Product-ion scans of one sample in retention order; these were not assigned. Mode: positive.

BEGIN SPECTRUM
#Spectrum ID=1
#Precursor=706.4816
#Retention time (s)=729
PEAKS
117.0911; 5%
389.2486; 5%
409.2693; 6%
438.2878; 9%
447.2939; 7%
467.3091; 7%
496.3304; 5%
563.3711; 5%
641.5126; 13%
706.4822; 100%
END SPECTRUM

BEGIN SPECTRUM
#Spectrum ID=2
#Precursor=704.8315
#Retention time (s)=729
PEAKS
117.0911; 61%
380.2458; 59%
409.2665; 81%
438.2872; 100%
447.2904; 72%
467.3064; 89%
505.3321; 62%
621.4233; 55%
641.5102; 81%
679.4600; 60%
END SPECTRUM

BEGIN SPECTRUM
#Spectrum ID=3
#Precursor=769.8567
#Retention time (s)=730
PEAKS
467.3044; 5%
475.3026; 6%
504.3222; 5%
505.3427; 3%
621.4200; 4%
679.4591; 4%
766.2464; 6%
766.5058; 13%
766.9996; 3%
769.8575; 100%
END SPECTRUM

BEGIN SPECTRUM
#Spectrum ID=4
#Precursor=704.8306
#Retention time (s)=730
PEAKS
380.2467; 78%
409.2669; 79%
438.2881; 100%
447.2941; 92%
467.3114; 89%
496.3258; 62%
505.3317; 71%
563.3794; 53%
621.4233; 58%
679.4605; 70%
END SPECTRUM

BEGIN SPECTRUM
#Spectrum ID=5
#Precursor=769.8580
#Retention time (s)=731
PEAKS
380.2489; 5%
446.2840; 6%
504.8274; 4%
533.3444; 4%
563.3672; 6%
766.2513; 8%
766.5079; 5%
766.7581; 5%
767.5335; 4%
769.8552; 100%
END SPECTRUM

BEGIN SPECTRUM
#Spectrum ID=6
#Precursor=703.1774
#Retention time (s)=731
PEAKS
409.2681; 74%
438.2859; 50%
447.2917; 39%
467.3099; 49%
496.3314; 47%
505.3334; 40%
699.9628; 45%
700.2132; 100%
700.4608; 62%
700.7153; 58%
END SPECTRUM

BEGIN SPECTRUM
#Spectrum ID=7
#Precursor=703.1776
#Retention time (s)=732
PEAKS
380.2441; 42%
389.2509; 46%
438.2871; 49%
447.2942; 43%
467.3083; 54%
496.3271; 45%
525.3492; 41%
699.9648; 46%
700.2128; 100%
700.4629; 90%
END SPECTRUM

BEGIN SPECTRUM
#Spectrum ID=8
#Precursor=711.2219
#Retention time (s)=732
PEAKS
453.2968; 7%
621.4152; 9%
641.5029; 11%
707.4861; 50%
707.7255; 7%
707.8241; 24%
708.1548; 8%
708.4741; 7%
708.8253; 7%
711.2193; 100%
END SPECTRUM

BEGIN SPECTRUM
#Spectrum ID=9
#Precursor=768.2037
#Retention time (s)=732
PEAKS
99.0808; 40%
115.0752; 43%
117.0913; 68%
446.2822; 37%
467.3057; 42%
533.8492; 54%
621.4132; 44%
733.4709; 36%
766.2484; 100%
766.5061; 90%
END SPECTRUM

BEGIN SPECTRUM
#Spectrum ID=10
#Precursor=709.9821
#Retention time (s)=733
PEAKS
706.1484; 19%
706.4824; 100%
706.8176; 100%
707.1520; 46%
707.4901; 16%
707.8224; 6%
END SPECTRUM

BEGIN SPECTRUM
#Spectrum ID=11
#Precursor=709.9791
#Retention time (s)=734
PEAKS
706.1487; 20%
706.4824; 100%
706.8163; 94%
707.1503; 44%
707.4862; 20%
707.8193; 6%
END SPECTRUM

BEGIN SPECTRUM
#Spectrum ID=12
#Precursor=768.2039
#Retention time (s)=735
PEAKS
175.1322; 80%
417.2574; 63%
447.2900; 71%
467.3087; 89%
475.3091; 67%
505.3351; 69%
679.4573; 57%
766.0095; 67%
766.2439; 100%
766.4983; 88%
END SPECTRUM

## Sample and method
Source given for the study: food metagenome
Acquired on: maXis
Run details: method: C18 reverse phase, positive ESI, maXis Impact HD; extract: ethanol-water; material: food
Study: GFOP - Food - Plate1-26;28
Tags: Food, Global FoodOmics, GFOP, Beverage
Accession: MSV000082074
